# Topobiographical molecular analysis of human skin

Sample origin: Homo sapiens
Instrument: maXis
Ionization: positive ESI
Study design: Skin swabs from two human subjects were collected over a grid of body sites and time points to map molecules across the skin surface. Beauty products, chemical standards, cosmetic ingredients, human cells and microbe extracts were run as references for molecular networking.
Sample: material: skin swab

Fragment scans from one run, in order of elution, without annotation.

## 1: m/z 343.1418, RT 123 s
{"mz": [105.0325,106.0328,127.0823,137.0211,163.0737,163.9767,164.0788,168.0677,169.0692,181.0443,185.0771,223.0582,294.0926,327.1947],
 "intensity": [577,51,49,60,999,53,205,60,58,98,49,68,70,62]}

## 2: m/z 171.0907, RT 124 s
{"mz": [107.0482,109.0272,109.0985,111.0048,111.0404,112.0104,113.0629,123.0449,126.0290,141.0515,142.0545,149.9445,153.0621,169.0453],
 "intensity": [208,417,208,200,217,278,200,208,295,999,356,235,226,495]}

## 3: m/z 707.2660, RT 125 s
{"mz": [123.0449,159.0775,167.0744,203.9851,252.0546,252.2061,295.1064,330.9784,365.1342,365.7790,366.1358,367.1369,469.1787,573.2065],
 "intensity": [54,64,69,57,62,57,69,74,999,57,239,106,59,62]}

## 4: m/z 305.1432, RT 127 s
{"mz": [94.0413,101.0602,113.0578,122.0319,137.0577,138.0606,153.0625,169.0676,186.0868,212.8421,245.0900,245.1896,285.1038,285.2787],
 "intensity": [93,97,97,227,999,223,100,115,97,111,97,108,167,308]}

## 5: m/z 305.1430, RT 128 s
{"mz": [107.0833,113.0575,122.0322,137.0581,145.0840,151.1082,152.0653,160.1124,177.0936,181.0657,188.1673,233.0742,285.2791,303.2869],
 "intensity": [73,193,184,999,76,67,79,67,73,67,70,70,120,108]}

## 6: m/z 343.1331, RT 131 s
{"mz": [105.0321,106.0328,127.0377,129.0918,139.0342,149.1132,153.0524,163.0732,164.0769,181.0458,185.0767,265.0164,304.1849,327.2018],
 "intensity": [528,60,41,41,46,42,78,999,124,49,76,69,41,81]}

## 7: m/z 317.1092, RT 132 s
{"mz": [105.0313,115.0503,149.0582,150.0625,163.0312,177.0881,178.0926,197.0764,209.0795,217.0569,227.0915,231.0872,263.0927,281.0956],
 "intensity": [311,75,999,91,94,474,94,79,113,82,170,82,94,138]}

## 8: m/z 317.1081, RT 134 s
{"mz": [97.0280,105.0321,125.0601,145.0816,149.0583,150.0622,158.0937,161.0194,177.0891,185.0811,205.0486,209.0799,227.0869,281.1042],
 "intensity": [80,316,75,77,999,230,83,77,356,146,83,181,103,155]}

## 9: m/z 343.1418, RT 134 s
{"mz": [87.0578,105.0317,133.0857,163.0738,164.0457,164.0757,187.1109,211.0620,214.1202,215.0959,243.1330,262.0859,284.1880,327.2006],
 "intensity": [47,466,107,999,45,122,39,45,43,39,39,47,56,190]}

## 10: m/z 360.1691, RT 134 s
{"mz": [101.0582,105.0321,111.8570,113.0693,116.0462,158.1137,163.0738,164.0768,165.0880,185.0387,207.0319,269.1429,321.1062,335.1621],
 "intensity": [30,274,32,32,30,30,999,113,56,30,33,30,44,33]}

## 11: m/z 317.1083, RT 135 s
{"mz": [105.0321,149.0585,150.0598,177.0894,178.0911,185.0798,194.0555,197.0776,209.0782,221.0776,227.0905,251.0890,263.0869,281.0970],
 "intensity": [294,999,200,562,102,87,168,166,351,130,115,89,215,107]}

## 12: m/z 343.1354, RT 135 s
{"mz": [105.0325,123.0648,125.0979,163.0732,164.0769,175.0070,177.1129,196.9704,255.7581,259.0645,305.0837,314.1511,327.2061,341.2607],
 "intensity": [422,51,56,999,124,56,58,58,54,60,51,60,169,62]}

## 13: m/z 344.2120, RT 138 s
{"mz": [105.0315,106.0368,133.0833,163.0749,164.0781,177.1116,327.1983,328.2015],
 "intensity": [201,76,97,999,143,34,165,47]}

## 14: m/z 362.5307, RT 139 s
{"mz": [105.0323,106.0335,163.0738,164.0771,165.0778,250.0825,269.0515,284.0640,342.2016,343.1503,344.1545,360.2069],
 "intensity": [300,38,999,199,40,44,30,31,31,115,40,37]}

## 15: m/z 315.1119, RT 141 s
{"mz": [105.0320,106.0359,149.0584,150.0614,165.1220,171.1022,177.0876,179.1127,182.0784,257.0697,265.1460,279.1318,290.0869,298.2055],
 "intensity": [384,92,999,163,51,53,283,51,58,62,58,58,55,58]}

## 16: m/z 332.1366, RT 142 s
{"mz": [105.0318,106.0365,137.0560,141.1004,149.0585,150.0607,159.9689,166.0736,189.0873,210.1126,231.1082,278.1482,279.1195,279.1926],
 "intensity": [184,44,53,44,999,129,55,45,47,47,45,83,47,45]}

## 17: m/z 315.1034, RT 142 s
{"mz": [97.1023,105.0321,106.0329,149.0580,150.0603,151.0386,171.0969,177.0886,178.0981,229.2261,257.0281,285.2680,290.0325,313.1562],
 "intensity": [67,344,91,999,210,99,89,341,86,72,70,75,72,75]}

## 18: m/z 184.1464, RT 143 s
{"mz": [95.0474,97.9687,113.9618,123.0417,125.1053,140.0421,141.9574,142.9557,155.0683,159.9654,163.9331,165.0871,167.0677,167.1037],
 "intensity": [397,417,349,582,543,417,892,349,572,524,388,786,359,999]}

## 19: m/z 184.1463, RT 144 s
{"mz": [95.0457,97.9679,121.0638,123.0425,125.1038,125.9831,140.0445,141.9580,143.9964,147.0784,155.0696,159.9653,167.0696,169.0818],
 "intensity": [213,207,183,597,183,207,278,609,272,242,999,284,189,390]}

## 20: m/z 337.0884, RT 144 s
{"mz": [105.0317,137.0584,161.0622,189.0917,190.9949,197.2132,250.0857,258.0935,295.1678,313.0561,318.1349,322.2582,326.6702,335.1486],
 "intensity": [370,383,342,465,329,315,370,329,356,329,356,329,370,999]}

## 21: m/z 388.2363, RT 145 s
{"mz": [131.0668,133.0867,134.0871,177.1093,178.1098,207.1359,208.1441,209.1484,221.1323,327.2029,337.9376,371.2265,372.2314,373.2367],
 "intensity": [125,566,137,482,118,391,213,137,114,118,110,999,243,144]}

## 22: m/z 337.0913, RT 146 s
{"mz": [104.0519,111.0405,129.0195,139.0487,163.0363,166.0817,204.1243,216.0650,229.0697,258.1482,268.0773,299.0025,334.9982,335.1480],
 "intensity": [173,181,197,181,307,197,220,173,181,205,189,189,197,999]}

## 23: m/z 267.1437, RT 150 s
{"mz": [98.0765,115.0545,144.0560,159.0793,171.1230,175.0227,207.0932,213.1147,226.1012,229.2109,244.1570,249.1102,265.1005,265.1389],
 "intensity": [268,250,232,348,232,241,250,339,241,625,241,999,375,571]}

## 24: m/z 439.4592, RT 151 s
{"mz": [115.0460,123.0780,161.0622,209.1139,224.1822,247.0671,255.0304,264.0140,343.1031,389.0825,415.1973,435.4758,437.2326,437.7773],
 "intensity": [91,103,91,91,95,87,87,107,95,95,87,87,999,87]}

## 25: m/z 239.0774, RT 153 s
{"mz": [95.0840,97.9898,105.0312,109.1026,122.0347,163.0716,164.0751,165.0835,176.0894,183.0963,205.1252,215.0169,220.0782,221.0792],
 "intensity": [342,368,697,329,329,999,671,316,381,316,552,355,408,316]}

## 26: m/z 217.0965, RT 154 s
{"mz": [101.0592,105.0311,106.0365,111.0405,128.0255,129.0540,131.1054,154.0377,155.0688,173.0792,175.0226,183.0991,199.0933,201.1108],
 "intensity": [297,142,97,647,87,220,97,103,682,999,91,139,278,343]}

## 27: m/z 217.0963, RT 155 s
{"mz": [101.0576,105.0317,111.0422,112.0441,129.0530,155.0682,173.0793,174.0812,175.0542,175.0911,189.0870,190.0591,199.0951,201.1134],
 "intensity": [130,146,515,208,229,739,999,468,156,135,135,135,208,219]}

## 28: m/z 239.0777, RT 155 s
{"mz": [105.0330,109.0674,109.0983,133.0957,137.1283,141.1123,151.0348,155.0808,163.0734,170.0868,186.0487,200.0010,217.0744,221.1503],
 "intensity": [260,250,240,240,260,240,270,230,999,240,270,230,250,240]}

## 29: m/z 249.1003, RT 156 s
{"mz": [115.0514,128.0622,143.1102,144.0525,149.0985,159.0764,187.0695,193.1164,199.0771,204.0746,215.1249,220.1107,229.2150,247.1409],
 "intensity": [999,632,918,897,530,877,632,816,999,836,612,551,632,530]}

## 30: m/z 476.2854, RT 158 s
{"mz": [133.0844,177.1100,181.0532,201.0117,221.1386,241.1072,261.1103,262.0375,265.1611,309.1929,371.2274,415.2532,459.2779,460.2807],
 "intensity": [288,243,71,37,85,46,156,38,41,72,61,98,999,357]}

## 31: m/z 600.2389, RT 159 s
{"mz": [145.0624,159.0800,161.0927,187.0723,204.0760,221.0762,231.0978,249.1107,250.1147,251.1224,261.1089,267.1205,268.1225,365.1322],
 "intensity": [58,101,60,119,70,49,52,999,200,103,50,656,136,145]}

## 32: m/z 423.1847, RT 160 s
{"mz": [129.0376,155.1056,164.9125,190.0920,225.0791,227.0940,249.1109,250.1188,263.0973,295.1097,320.0989,331.1231,352.0543,365.1301],
 "intensity": [286,286,297,297,309,369,999,357,357,297,297,357,297,428]}

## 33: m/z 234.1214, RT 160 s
{"mz": [98.0529,111.0614,155.0655,170.0013,173.0778,189.0846,199.0912,201.1090,203.0888,217.1047,218.1068,219.1006,219.1238,226.1692],
 "intensity": [100,93,126,100,457,97,134,197,97,999,175,149,97,137]}

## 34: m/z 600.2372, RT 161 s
{"mz": [159.0773,163.0747,189.0910,219.0937,231.0979,249.1098,250.1138,251.1261,267.1210,268.1242,365.1359,366.1326,385.2486,401.1671],
 "intensity": [60,62,51,52,49,999,235,108,628,69,178,51,46,52]}

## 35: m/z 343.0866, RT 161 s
{"mz": [97.1023,105.0321,155.0684,163.0730,164.0784,165.0836,181.0486,185.1595,193.0446,199.0624,227.0729,250.1076,325.0887,341.1934],
 "intensity": [50,326,48,999,183,73,328,116,84,53,73,46,155,92]}

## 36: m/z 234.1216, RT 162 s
{"mz": [103.0726,111.0429,129.0547,155.0690,159.0775,170.1594,173.0797,199.0970,201.1105,211.0705,215.0595,217.1057,218.1079,219.1087],
 "intensity": [50,187,95,70,57,45,362,140,290,45,58,999,115,135]}

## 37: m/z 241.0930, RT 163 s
{"mz": [105.0317,107.0845,109.1028,123.0824,125.0944,137.1283,143.1045,163.0734,165.0884,203.1057,207.1005,220.0518,225.1137,239.0872],
 "intensity": [298,121,161,133,173,129,141,516,306,113,189,113,173,999]}

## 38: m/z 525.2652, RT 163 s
{"mz": [118.0962,165.0964,177.0511,181.0476,201.0905,208.0285,219.1001,255.1542,283.1530,284.1612,286.0914,307.1431,313.0867,522.3423],
 "intensity": [343,358,343,567,328,388,999,328,373,343,343,343,403,447]}

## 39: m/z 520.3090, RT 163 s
{"mz": [177.1105,183.0547,221.1378,225.0881,261.1060,265.1652,267.1600,283.1431,309.1899,337.1058,459.2726,503.3049,504.3009,505.3107],
 "intensity": [164,90,194,90,114,94,94,107,104,90,134,999,215,90]}

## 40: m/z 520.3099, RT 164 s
{"mz": [133.0844,151.0362,177.1083,181.0485,219.0997,221.1356,261.0374,263.0682,308.1540,331.1338,353.2178,503.3042,504.3071,515.2643],
 "intensity": [205,68,152,68,97,100,68,76,68,68,92,999,150,68]}

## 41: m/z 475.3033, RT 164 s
{"mz": [98.9803,149.0597,167.0769,175.0568,222.9900,223.0821,227.1718,231.1113,265.1133,267.1555,279.1321,286.1350,309.1564,363.1713],
 "intensity": [785,749,749,749,856,749,820,820,856,856,999,856,892,785]}

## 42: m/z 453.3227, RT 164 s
{"mz": [103.0545,148.0492,177.0511,181.0495,182.1497,225.0754,227.0880,261.1048,389.1254,428.9327,432.1216,435.3291,436.3298,451.2468],
 "intensity": [406,421,390,406,968,421,999,390,421,453,421,812,421,890]}

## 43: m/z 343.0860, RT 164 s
{"mz": [105.0319,106.0376,109.0632,123.0052,163.0737,164.0763,171.0657,181.0491,182.0497,184.1552,199.0558,254.0786,325.0906,327.0738],
 "intensity": [467,89,52,50,999,108,52,507,64,48,105,60,128,58]}

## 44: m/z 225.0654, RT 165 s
{"mz": [119.0480,121.0264,125.0938,133.0968,147.0425,149.0544,175.0378,176.0409,192.0394,207.0637,207.1381,208.0669,209.1517,210.1512],
 "intensity": [72,40,48,42,97,39,421,42,127,999,41,172,50,43]}

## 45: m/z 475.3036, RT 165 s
{"mz": [196.1062,211.0718,233.0769,279.1332,280.1400,297.1431,315.0359,322.1544,334.1651,368.0790,380.1069,404.0592,438.1931,473.2034],
 "intensity": [451,666,451,666,784,999,431,451,470,470,470,490,490,862]}

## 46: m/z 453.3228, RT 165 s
{"mz": [100.1131,105.0296,107.0461,123.0426,151.0363,181.0504,182.1478,183.1582,210.1096,231.0387,278.0177,321.0670,347.1398,435.3268],
 "intensity": [305,536,341,292,353,999,329,487,292,365,305,329,365,975]}

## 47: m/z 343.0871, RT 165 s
{"mz": [94.0739,105.0321,110.0368,137.0594,163.0735,164.0761,177.0934,181.0474,182.0574,199.0617,291.0423,314.1543,317.0505,325.0935],
 "intensity": [58,506,48,52,999,90,52,320,54,147,64,52,74,90]}

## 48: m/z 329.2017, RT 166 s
{"mz": [105.0318,130.0966,149.0584,153.1260,212.0826,215.0869,218.0713,222.1091,237.0926,271.1817,282.1247,286.2830,291.2322,327.2130],
 "intensity": [205,77,999,86,89,77,113,89,86,77,77,116,86,95]}

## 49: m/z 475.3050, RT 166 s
{"mz": [107.0811,136.0709,181.0559,209.0965,220.1224,233.0617,238.0966,251.1525,257.0662,265.1521,279.1375,297.1530,332.1076,457.3137],
 "intensity": [510,510,723,574,510,510,489,532,510,489,999,638,489,510]}

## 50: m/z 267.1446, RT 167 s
{"mz": [95.0806,121.1030,127.0746,150.0079,176.0315,183.1019,191.1049,220.1727,224.2001,225.1090,233.1116,249.1112,249.1502,265.1442],
 "intensity": [258,200,208,225,208,208,233,225,242,233,300,999,225,508]}

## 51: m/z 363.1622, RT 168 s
{"mz": [105.0327,106.0340,137.0565,149.0937,152.0446,163.0739,164.0785,181.0454,229.0065,243.0917,268.0610,295.1310,303.0970,321.1067],
 "intensity": [430,323,311,111,119,999,553,230,123,150,154,146,111,211]}

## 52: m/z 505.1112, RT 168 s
{"mz": [77.0109,177.1643,181.0475,191.0691,218.1918,235.0980,261.1026,265.1361,267.1591,279.0698,328.0767,341.1063,422.3906,453.2452],
 "intensity": [465,568,758,862,448,500,724,568,948,431,431,482,517,999]}

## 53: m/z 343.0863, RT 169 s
{"mz": [103.0507,105.0317,127.0339,137.0580,140.0421,163.0736,163.1317,164.0775,181.0473,182.0526,199.0583,241.0849,283.1464,325.0884],
 "intensity": [47,463,59,104,65,831,193,163,999,106,154,45,45,253]}

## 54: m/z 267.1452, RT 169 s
{"mz": [96.9691,111.0781,116.0573,121.0987,129.0673,155.1179,161.0949,171.0449,190.0947,221.1177,233.1590,249.1110,250.1140,265.1347],
 "intensity": [142,136,136,165,148,142,136,250,142,216,216,999,199,238]}

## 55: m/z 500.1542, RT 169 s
{"mz": [103.0181,140.0457,153.0529,181.0471,182.0513,183.0522,199.0584,261.1113,283.1497,337.1030,338.1120,343.1005,391.7379,497.1754],
 "intensity": [94,94,153,999,215,101,170,108,87,565,201,347,90,94]}

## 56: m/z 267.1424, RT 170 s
{"mz": [109.0985,127.0062,129.0684,149.0621,159.0474,182.1024,201.0793,204.0768,207.0960,247.0842,249.1104,249.1416,250.1119,265.1394],
 "intensity": [96,107,142,99,115,161,172,96,96,145,999,187,134,207]}

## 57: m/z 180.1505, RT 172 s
{"mz": [103.0545,105.0684,107.0681,110.0475,119.0482,136.0547,137.0971,141.0674,147.0417,153.0589,154.0726,161.0580,163.1308,164.1348],
 "intensity": [61,68,604,63,93,114,63,114,128,65,107,226,999,91]}

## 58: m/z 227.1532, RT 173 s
{"mz": [107.0840,109.1000,121.0972,123.0777,125.0942,127.0744,127.1099,133.0975,137.0584,149.1302,151.1092,191.1398,209.1513,210.1550],
 "intensity": [343,517,217,334,243,318,520,205,211,536,813,586,999,259]}

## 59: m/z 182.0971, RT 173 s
{"mz": [107.0694,163.1315,164.1341],
 "intensity": [165,999,73]}

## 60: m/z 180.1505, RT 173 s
{"mz": [95.9693,100.9909,101.0950,107.0681,126.0417,141.0674,145.0174,145.1190,147.0417,154.0729,161.0582,163.0271,163.1315,164.1374],
 "intensity": [78,68,102,491,81,91,140,59,124,130,58,76,999,119]}

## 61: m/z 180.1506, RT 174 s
{"mz": [101.0950,105.0307,107.0686,108.0725,119.0513,141.0706,145.1366,147.0403,153.0670,154.0720,161.0573,163.0281,163.1310,164.1335],
 "intensity": [139,46,714,75,44,80,46,56,47,219,93,95,999,63]}

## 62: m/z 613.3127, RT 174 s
{"mz": [137.0514,147.0446,163.0768,183.0318,237.0955,256.1300,267.1533,268.1559,269.0741,301.0971,303.1176,326.1097,435.1600,531.6666],
 "intensity": [352,352,338,338,338,408,999,591,352,338,394,338,422,338]}

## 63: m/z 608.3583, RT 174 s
{"mz": [133.0842,135.0986,179.1259,189.0900,221.1324,265.1490,266.1049,267.1541,268.1592,365.1378,366.1382,591.3577,605.6668,605.9967],
 "intensity": [64,71,84,64,86,69,74,999,155,203,117,191,142,117]}

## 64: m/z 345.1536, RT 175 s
{"mz": [97.0318,105.0326,121.0616,122.0363,137.0592,163.0738,163.1310,164.0799,177.0881,181.0515,185.1129,186.1185,191.0334,295.1324],
 "intensity": [39,274,38,90,197,619,88,57,82,61,999,96,69,53]}

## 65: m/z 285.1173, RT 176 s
{"mz": [95.0833,107.0813,125.0956,131.1082,134.1069,162.8105,173.1551,179.1101,183.1035,185.1077,217.1888,227.1750,247.0859,247.2349],
 "intensity": [851,888,925,888,962,814,851,814,888,888,999,888,814,814]}

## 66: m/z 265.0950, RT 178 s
{"mz": [95.0523,115.0519,143.1126,149.0961,171.0984,173.0577,190.0578,205.0845,223.1267,227.0970,227.1260,245.1375,247.0796,263.1241],
 "intensity": [382,897,426,382,411,632,779,897,397,397,691,999,397,794]}

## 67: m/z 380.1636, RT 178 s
{"mz": [98.9744,104.0418,107.0421,123.0758,156.0752,185.1148,228.0687,248.1374,249.1394,275.1216,290.1579,297.1522,337.0994,338.1056],
 "intensity": [84,72,72,81,81,72,78,999,197,72,72,78,72,78]}

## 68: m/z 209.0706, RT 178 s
{"mz": [103.0521,105.0307,117.0319,121.0611,131.0466,145.0274,149.0574,153.0506,159.0512,175.1488,177.0525,181.0853,191.0683,194.0556],
 "intensity": [161,204,161,247,376,634,476,211,158,165,999,226,458,161]}

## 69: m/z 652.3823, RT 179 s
{"mz": [133.0861,191.0003,221.1335,264.0881,265.1100,307.1463,308.1490,309.1674,337.1034,338.1029,339.1042,366.1382,635.3856,636.3876],
 "intensity": [69,55,65,55,57,57,94,79,999,110,81,59,132,71]}

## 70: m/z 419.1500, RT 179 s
{"mz": [115.0515,145.0641,155.0613,156.0560,167.0672,190.0609,203.0699,205.0826,206.0852,217.0841,235.0928,265.1042,331.1206,383.1524],
 "intensity": [230,176,173,162,350,254,184,999,201,702,367,321,169,233]}

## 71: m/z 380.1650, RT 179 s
{"mz": [111.0802,149.0544,150.0636,171.0972,181.1163,189.1085,235.0986,248.1373,249.1389,264.0623,290.0460,290.1069,332.1257,333.3007],
 "intensity": [102,189,162,200,90,350,106,999,332,94,98,94,102,109]}

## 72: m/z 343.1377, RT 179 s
{"mz": [99.0475,105.0326,106.0372,151.0738,163.0745,163.1310,164.0762,177.0900,217.0889,223.1295,271.1096,272.1137,311.1206,326.2245],
 "intensity": [50,523,48,75,999,75,134,86,50,71,50,52,61,53]}

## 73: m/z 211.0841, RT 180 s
{"mz": [95.0472,103.0520,105.0325,145.0267,146.0305,149.0586,149.0931,177.0534,178.0570,181.0835,191.0682,192.0769,194.0606,209.0788],
 "intensity": [89,141,245,346,93,430,86,784,110,211,322,101,97,999]}

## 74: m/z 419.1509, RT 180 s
{"mz": [145.0624,167.0702,173.0584,190.0610,205.0839,217.0844,235.0955,247.0962,265.1063,330.1077,331.1118,351.1217,383.1484,401.1606],
 "intensity": [155,299,169,188,999,544,230,125,452,239,170,167,171,176]}

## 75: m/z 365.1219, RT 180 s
{"mz": [95.0794,101.0601,106.0395,112.0168,149.0185,161.0571,163.0736,169.0849,217.0919,218.1213,234.1224,239.1164,246.0930,363.1769],
 "intensity": [749,694,805,666,721,749,999,666,721,944,721,805,805,888]}

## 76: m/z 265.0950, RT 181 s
{"mz": [115.0550,144.0550,145.0653,173.0587,174.0607,190.0611,203.0685,205.0838,206.0870,209.1156,217.0850,218.0908,249.1442,263.0801],
 "intensity": [180,108,255,900,110,463,170,999,139,552,348,108,175,151]}

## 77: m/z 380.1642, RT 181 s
{"mz": [116.0697,135.0825,144.0775,149.0547,150.0655,172.1029,189.1105,195.1163,199.1219,204.0787,221.1414,248.1375,249.1380,268.0674],
 "intensity": [92,68,65,102,150,97,242,61,61,82,75,999,107,70]}

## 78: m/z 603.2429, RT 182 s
{"mz": [173.0599,181.0441,191.0398,209.0458,227.0570,228.0606,245.0679,263.0780,281.0844,365.1315,366.1396,415.1615,416.1665,417.1594],
 "intensity": [67,49,48,256,327,160,378,186,55,129,44,999,162,90]}

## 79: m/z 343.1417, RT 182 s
{"mz": [105.0318,106.0359,137.0589,162.0668,163.0736,164.0766,169.0434,177.0880,181.0465,245.0674,313.1016,325.0977,341.1549,341.1912],
 "intensity": [356,129,74,63,999,103,36,63,50,40,49,59,66,46]}

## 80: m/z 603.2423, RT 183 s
{"mz": [163.0742,209.0440,225.1494,227.0580,228.0605,245.0675,263.0783,265.1002,365.1307,413.1417,415.1607,416.1630,417.1664,433.1723],
 "intensity": [88,229,88,418,136,411,375,88,421,103,999,356,88,98]}

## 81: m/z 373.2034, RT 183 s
{"mz": [95.0833,105.0677,107.0856,109.1017,119.0844,121.0997,133.0986,135.1159,175.1476,177.1120,185.1100,193.1571,211.1681,212.1683],
 "intensity": [176,163,167,184,201,209,213,472,360,117,326,280,999,217]}

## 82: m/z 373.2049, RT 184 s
{"mz": [109.1005,119.0831,133.1006,135.1151,149.0563,151.1435,175.1461,191.1378,193.1562,194.1587,211.1678,212.1720,281.0961,326.1062],
 "intensity": [156,180,94,336,87,73,238,79,462,98,999,124,70,72]}

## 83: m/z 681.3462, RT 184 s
{"mz": [143.1191,147.0485,309.1649,316.1486,337.1028,338.1049,365.1344,366.1363,366.1924,367.1377,380.2234,395.1984,397.2236,526.3342],
 "intensity": [59,41,41,43,530,116,999,275,53,77,41,40,43,64]}

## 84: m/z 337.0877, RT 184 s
{"mz": [96.0258,99.0792,119.0531,128.1042,135.0432,138.0938,150.0688,178.0870,185.1142,208.0228,209.1196,273.0808,310.0836,335.1798],
 "intensity": [386,421,368,368,403,421,438,403,684,368,403,386,543,999]}

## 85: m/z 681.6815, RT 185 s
{"mz": [147.0469,189.0518,277.0971,303.2112,337.1024,338.1033,365.1342,365.1896,366.1362,367.1479,367.2081,446.1112,521.5247,603.5864],
 "intensity": [52,35,36,36,538,188,999,36,424,109,48,36,36,42]}

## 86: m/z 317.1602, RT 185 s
{"mz": [105.0317,105.0676,107.0501,123.1133,133.0629,137.0631,149.0578,150.0632,177.0894,178.0926,207.0804,215.0899,275.1215,308.1715],
 "intensity": [205,95,230,77,132,107,999,116,236,80,89,77,80,80]}

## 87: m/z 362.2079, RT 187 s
{"mz": [105.0319,163.0741,164.0758,173.1288,243.1484,251.2049,289.1360,308.2204,321.1035,326.2311,327.2308,343.1532,344.1490,345.1409],
 "intensity": [330,999,201,44,41,52,36,39,50,70,46,86,62,53]}

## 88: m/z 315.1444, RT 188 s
{"mz": [105.0323,107.0475,121.1000,132.0542,133.0636,149.0579,159.0500,173.1314,177.0901,178.0912,237.0886,255.1066,279.1298,297.1694],
 "intensity": [286,158,56,58,223,999,56,54,294,50,135,52,111,61]}

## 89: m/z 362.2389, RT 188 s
{"mz": [95.0852,103.0525,105.0314,106.0358,137.0617,151.0741,163.0743,164.0766,207.0862,248.1416,251.1983,301.1017,319.2139,346.1665],
 "intensity": [51,43,264,62,49,33,999,277,33,41,52,33,34,32]}

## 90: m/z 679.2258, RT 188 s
{"mz": [149.0603,149.0792,161.0571,332.1006,335.1801,337.1026,338.1072,343.1047,365.1342,366.1414,379.1465,437.0705,619.3527,629.3655],
 "intensity": [107,68,117,66,115,855,132,83,999,340,76,71,68,122]}

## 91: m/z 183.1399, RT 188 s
{"mz": [105.0664,123.0780,129.9788,140.0391,141.9543,142.9605,149.0921,151.0348,156.1364,157.1401,165.0906,166.1429,167.1063,181.0503],
 "intensity": [58,60,60,83,94,54,54,69,999,96,129,52,100,104]}
